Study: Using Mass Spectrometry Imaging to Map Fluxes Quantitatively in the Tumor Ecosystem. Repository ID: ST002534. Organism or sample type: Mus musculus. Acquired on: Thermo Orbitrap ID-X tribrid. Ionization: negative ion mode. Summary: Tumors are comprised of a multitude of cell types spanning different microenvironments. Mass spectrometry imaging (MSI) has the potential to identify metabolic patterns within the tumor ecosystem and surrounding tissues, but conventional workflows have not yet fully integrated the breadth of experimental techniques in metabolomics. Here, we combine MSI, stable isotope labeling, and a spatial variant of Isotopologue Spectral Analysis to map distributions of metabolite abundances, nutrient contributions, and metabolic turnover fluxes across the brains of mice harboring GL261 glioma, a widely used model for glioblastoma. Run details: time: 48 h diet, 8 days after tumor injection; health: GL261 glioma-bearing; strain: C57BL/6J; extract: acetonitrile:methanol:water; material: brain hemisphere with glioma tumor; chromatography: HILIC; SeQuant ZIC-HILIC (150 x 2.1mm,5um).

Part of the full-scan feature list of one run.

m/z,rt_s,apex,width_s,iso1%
87.009,673,4.8e3,16,-
125.900,673,4.8e3,93,-
85.029,673,4.5e3,33,-
98.025,673,4.4e3,91,-
75.962,673,4.1e3,27,-
74.025,673,3.0e3,35,-
117.019,673,2.8e3,23,-
94.001,673,2.5e3,23,-
194.030,673,1.9e3,66,-
129.056,673,1.9e3,23,-
133.014,675,6.9e3,23,-
83.025,675,6.3e3,25,-
91.040,675,2.6e3,16,-
96.009,675,2.4e3,21,-
97.041,675,1.8e3,84,-
175.960,677,6.4e3,12,-
130.087,677,3.9e3,55,-
121.041,679,4.1e3,35,-
74.991,679,2.1e3,47,-
93.001,681,3.6e4,8,-
93.019,681,5.5e3,18,-
90.971,681,4.4e3,12,-
116.072,681,2.3e3,25,-
584.938,681,2.1e3,39,-
179.056,681,2.0e3,55,-
199.170,681,1.8e3,43,-
101.024,683,1.7e4,223,7
176.961,683,8.7e3,59,-
133.014,683,7.9e3,20,-
100.986,683,6.7e3,14,-
173.104,683,6.0e3,8,-
107.934,683,5.5e3,29,-
99.926,683,4.7e3,8,-
162.982,683,2.5e3,33,-
245.879,683,2.1e3,18,-
98.025,685,4.9e3,27,-
121.029,685,3.0e3,18,-
116.035,685,2.6e3,47,-
483.848,685,1.8e3,10,-
173.495,687,5.3e3,64,-
94.990,689,7.1e3,21,-
549.848,689,4.9e3,43,-
178.051,689,4.8e3,29,-
102.056,689,3.3e3,16,-
216.934,689,3.0e3,39,-
131.083,689,2.9e3,12,-
760.903,689,2.6e3,16,-
350.914,691,1.0e4,24,-
94.990,691,5.3e3,8,-
91.021,693,3.1e4,27,-
90.971,693,4.4e3,10,-
117.019,693,2.2e3,14,-
124.040,693,2.1e3,39,-
116.928,695,3.0e4,8,-
138.935,695,5.2e3,20,-
99.926,695,4.8e3,8,-
121.041,695,3.8e3,27,-
103.038,695,3.2e3,10,-
724.833,695,3.0e3,37,-
80.965,695,2.7e3,22,-
93.009,695,2.4e3,20,-
77.970,695,2.0e3,22,-
87.009,697,5.0e3,12,-
760.902,697,3.0e3,20,-
560.839,697,2.7e3,41,-
115.040,697,1.9e3,37,-
87.045,697,1.8e3,22,-
173.496,699,5.0e3,18,-
75.962,699,3.7e3,12,-
99.020,699,3.7e3,10,-
75.009,699,3.4e3,31,-
85.030,701,4.4e3,12,-
144.975,701,4.1e3,22,-
215.937,701,2.7e3,88,-
148.040,701,2.4e3,16,-
124.040,701,2.2e3,12,-
116.072,701,2.1e3,16,-
135.045,701,1.9e3,18,-
666.858,701,1.9e3,33,-
93.001,703,3.7e4,39,-
95.980,703,8.2e3,57,-
133.014,703,8.0e3,16,-
125.900,703,5.1e3,16,-
134.047,703,4.7e3,55,-
138.935,703,4.5e3,29,-
230.914,703,3.8e3,233,-
117.019,703,2.1e3,26,-
87.003,703,2.1e3,22,-
218.921,703,1.8e3,65,-
126.905,705,1.3e4,123,-
99.926,705,7.0e3,8,-
100.986,705,6.8e3,29,-
96.970,705,4.2e3,35,-
154.947,705,3.5e3,25,-
172.958,705,2.7e3,8,-
195.906,707,2.3e3,10,-
94.990,710,5.7e3,8,-
93.019,710,5.6e3,25,-
75.962,710,5.0e3,18,-
134.047,710,4.2e3,10,-
98.025,710,4.2e3,10,-
144.975,710,4.1e3,8,-
99.020,710,3.3e3,10,-
142.051,710,2.1e3,14,-
127.897,710,2.1e3,24,-
215.937,710,1.9e3,14,-
171.139,710,1.8e3,16,-
129.019,710,1.7e3,43,-
86.975,712,1.7e4,84,-
166.054,712,5.6e3,12,-
87.009,712,5.5e3,16,-
157.949,712,4.2e3,8,-
659.812,712,1.8e3,22,-
87.003,714,2.8e3,16,-
114.936,714,2.2e3,14,-
162.982,714,2.2e3,20,-
179.056,714,1.9e3,14,-
116.072,714,1.8e3,10,-
91.021,716,3.3e4,26,13
76.969,716,8.5e3,22,-
99.926,716,8.3e3,8,-
117.929,716,3.2e3,8,-
154.947,716,3.0e3,39,-
111.020,716,1.8e3,27,-
89.024,718,1.3e4,12,-
350.914,718,8.9e3,47,-
746.811,718,2.3e3,31,-
123.901,718,2.3e3,68,-
726.796,720,2.1e3,68,-
234.920,722,8.9e3,33,-
85.029,722,3.7e3,10,-
121.041,722,3.6e3,8,-
560.839,722,2.6e3,31,-
252.934,724,1.8e4,218,-
330.911,724,1.2e4,199,10
125.900,724,6.3e3,31,-
256.906,724,5.7e3,216,-
173.496,724,5.1e3,31,-
274.916,724,4.0e3,70,-
75.009,724,3.7e3,49,-
80.965,724,2.9e3,12,-
116.072,724,2.1e3,10,-
571.830,724,1.9e3,63,-
372.902,726,3.3e4,226,-
191.020,726,1.8e4,45,8
112.986,726,1.4e4,175,-
90.028,726,1.1e4,247,-
133.014,726,6.8e3,20,-
83.025,726,6.7e3,26,-
107.934,726,6.4e3,43,-
608.884,726,4.1e3,68,-
88.988,726,3.0e3,21,-
127.897,726,2.5e3,18,-
124.040,726,2.3e3,27,-
74.025,726,2.2e3,31,-
96.009,726,2.2e3,47,-
215.937,726,2.2e3,64,-
101.061,726,1.8e3,65,-
414.859,728,9.1e3,206,-
91.031,728,7.6e3,27,-
121.041,728,4.3e3,23,-
235.954,728,3.6e3,33,-
130.087,728,3.5e3,25,-
162.982,728,2.3e3,129,-
212.913,730,5.5e3,104,-
134.047,730,5.2e3,20,-
172.958,730,3.3e3,43,-
114.936,730,2.4e3,18,-
157.123,732,6.3e3,88,-
87.009,732,5.3e3,18,-
98.025,732,5.1e3,35,-
85.030,732,4.3e3,80,-
148.040,732,3.3e3,39,-
746.814,732,2.6e3,51,-
142.051,732,2.1e3,14,-
94.001,732,1.9e3,64,-
194.868,732,1.9e3,43,-
166.957,732,1.9e3,20,-
92.022,734,8.8e3,70,-
94.990,734,6.5e3,8,-
138.935,734,4.8e3,14,-
99.926,734,3.8e3,8,-
91.040,734,3.5e3,14,-
96.960,734,2.2e3,22,-
632.780,734,1.9e3,45,-
91.031,736,7.1e3,25,-
175.960,736,6.9e3,10,-
90.971,736,5.1e3,22,-
178.051,736,4.1e3,59,-
227.202,736,2.0e3,146,-
80.965,738,3.8e3,55,-
127.897,738,2.5e3,23,-
116.072,738,2.1e3,16,-
100.986,740,8.3e3,31,-
83.025,740,6.4e3,16,-
87.009,740,5.6e3,16,-
74.025,740,2.5e3,10,-
105.044,740,1.9e3,18,-
130.051,740,1.9e3,65,-
548.867,742,2.0e4,226,-
176.961,742,7.6e3,12,-
374.879,742,7.3e3,111,-
166.054,742,7.1e3,72,7
234.920,742,6.9e3,41,-
293.176,742,6.6e3,236,-
107.934,742,6.4e3,19,-
724.830,742,3.8e3,49,-
594.794,742,3.6e3,65,-
236.920,742,2.7e3,43,-
87.003,742,2.5e3,33,-
388.868,742,2.3e3,218,-
584.937,742,2.0e3,16,-
196.926,742,1.8e3,37,-
87.045,742,1.7e3,12,-
95.980,744,7.6e3,33,-
133.014,744,6.6e3,12,-
99.020,744,4.1e3,33,-
93.009,744,2.5e3,45,-
179.056,746,1.9e3,10,-
96.977,748,6.2e3,113,-
94.993,748,4.3e3,14,-
115.040,748,1.9e3,29,-
133.014,750,6.7e3,27,-
144.975,750,4.2e3,53,-
570.848,754,6.9e3,185,-
98.025,754,4.6e3,25,-
102.056,754,3.0e3,64,-
93.009,754,2.2e3,29,-
100.986,755,8.6e3,19,-
92.022,755,8.3e3,53,-
125.900,755,5.7e3,14,-
158.950,755,4.7e3,45,-
394.872,755,3.1e3,179,-
148.040,755,2.8e3,51,-
96.009,755,2.5e3,66,-
96.960,755,2.5e3,35,-
74.991,755,2.2e3,49,-
312.913,755,2.2e3,78,-
176.961,757,7.0e3,14,-
87.009,757,5.3e3,10,-
134.047,757,4.5e3,25,-
178.051,757,4.4e3,62,-
92.025,757,4.3e3,10,-
96.970,757,3.4e3,12,-
114.936,757,3.1e3,29,-
83.025,759,6.7e3,27,-
94.990,759,6.2e3,47,-
127.897,759,2.5e3,31,-
90.971,761,6.1e3,33,-
157.123,761,5.7e3,35,-
99.020,761,3.7e3,10,-
111.020,761,1.8e3,45,-
350.913,763,6.0e3,10,-
173.495,763,5.1e3,45,-
237.125,763,3.9e3,236,-
472.858,763,2.0e3,31,-
116.928,765,8.0e3,14,-
175.960,765,6.1e3,27,-
191.020,767,8.9e3,12,-
91.031,767,6.5e3,23,-
134.047,767,4.4e3,14,-
96.970,767,4.0e3,25,-
724.833,767,2.1e3,14,-
176.961,769,7.9e3,19,-
125.900,769,6.7e3,16,-
396.861,769,2.6e3,39,-
102.056,771,2.4e3,18,-
144.975,773,6.8e3,8,-
436.841,773,3.8e3,86,-
124.040,773,2.5e3,118,-
129.056,775,1.9e3,86,-
97.041,775,1.8e3,66,-
394.884,777,1.6e4,23,-
172.958,777,4.3e3,41,-
592.831,777,3.8e3,20,-
494.843,777,2.4e3,12,-
117.019,777,2.2e3,60,-
100.985,779,3.3e4,12,-
234.936,779,1.4e4,100,-
188.939,779,8.5e3,8,-
94.993,779,6.7e3,31,-
133.014,779,5.8e3,12,-
91.040,779,3.7e3,27,-
75.009,779,3.1e3,8,-
636.793,779,2.9e3,10,-
278.887,779,2.7e3,12,-
614.813,779,2.4e3,12,-
276.911,779,1.8e3,12,-
416.867,781,1.2e4,12,-
438.849,781,7.2e3,12,-
93.019,781,6.4e3,54,-
460.830,781,3.9e3,10,-
105.044,781,1.9e3,57,-
658.776,781,1.9e3,12,-
166.957,783,3.9e4,8,-
324.885,783,1.2e4,25,-
364.878,783,1.1e4,25,-
100.984,783,1.0e4,10,-
184.968,783,7.3e3,10,-
83.025,783,6.4e3,37,-
99.020,783,4.2e3,77,-
335.876,783,4.1e3,6,-
99.006,783,3.5e3,21,-
164.978,783,3.4e3,8,-
403.849,783,3.4e3,8,-
84.990,783,2.7e3,27,-
544.813,783,2.2e3,8,-
94.001,783,1.9e3,16,-
467.822,783,1.9e3,10,-
566.795,783,1.8e3,8,-
93.001,785,3.7e4,19,-
430.849,785,1.2e4,12,-
298.906,785,1.1e4,25,-
280.921,785,7.1e3,35,-
95.980,785,6.8e3,16,-
470.842,785,6.8e3,16,-
399.849,785,6.6e3,10,-
536.813,785,6.6e3,14,-
87.009,785,5.6e3,53,-
134.047,785,5.2e3,25,-
256.918,785,5.1e3,37,-
452.831,785,5.0e3,16,-
302.903,785,4.7e3,18,-
346.867,785,4.3e3,8,-
140.978,785,4.3e3,8,-
75.962,785,3.5e3,23,-
388.858,785,3.1e3,10,-
366.863,785,2.4e3,10,-
135.045,785,2.3e3,90,-
419.845,785,2.2e3,10,-
287.900,785,2.2e3,19,-
505.814,785,2.1e3,8,-
256.960,785,1.8e3,19,-
393.864,787,9.3e3,19,-
426.850,787,6.4e3,23,-
96.988,787,6.4e3,8,-
320.887,787,5.0e3,23,-
150.962,787,4.9e3,10,-
479.832,787,4.6e3,21,-
340.882,787,4.5e3,21,-
121.041,787,3.5e3,19,-
80.964,787,2.3e3,18,-
102.056,787,2.3e3,8,-
558.794,787,2.2e3,14,-
642.774,787,2.1e3,17,-
179.056,787,1.8e3,8,-
184.968,789,2.6e4,23,-
164.978,789,2.0e4,8,-
236.931,789,1.3e4,33,-
122.966,789,1.1e4,8,-
373.868,789,8.8e3,21,-
182.989,789,4.7e3,25,-
446.845,789,4.1e3,19,-
521.823,789,4.1e3,17,-
168.961,789,3.1e3,8,-
484.850,789,3.0e3,12,-
585.793,789,3.0e3,14,-
146.966,789,2.5e3,25,-
228.958,789,1.7e3,21,-
162.958,791,1.6e4,8,-
190.955,791,7.7e3,8,-
506.831,791,6.9e3,23,15
242.944,791,2.2e3,35,-
102.990,791,2.0e3,12,-
181.009,791,2.0e3,10,-
440.862,792,1.1e4,16,-
89.024,792,8.2e3,8,-
824.716,792,3.2e3,19,-
171.960,792,2.8e3,12,-
579.808,792,2.5e3,14,-
100.002,792,2.4e3,19,-
718.755,792,2.0e3,17,-
482.872,792,1.8e3,12,-
228.928,794,2.2e4,10,-
367.882,794,2.2e4,19,6
99.006,794,1.9e4,21,-
506.834,794,1.3e4,17,8
612.799,794,1.2e4,17,-
228.927,794,5.7e3,17,-
824.729,794,5.3e3,17,-
546.827,794,4.9e3,12,-
546.824,794,4.8e3,14,-
314.900,794,3.3e3,16,-
264.926,794,3.1e3,29,-
401.370,794,3.0e3,12,-
665.777,794,3.0e3,10,-
521.826,794,2.8e3,12,-
348.387,794,2.6e3,16,53
143.033,794,2.5e3,21,-
559.811,794,2.4e3,14,-
230.947,794,2.4e3,8,-
362.891,794,2.4e3,19,-
250.940,794,2.4e3,19,-
268.918,794,2.4e3,14,-
416.900,794,2.3e3,19,-
244.963,794,2.3e3,14,-
168.973,794,2.3e3,21,-
124.983,794,2.0e3,15,-
402.884,794,2.0e3,16,-
552.813,794,1.9e3,8,-
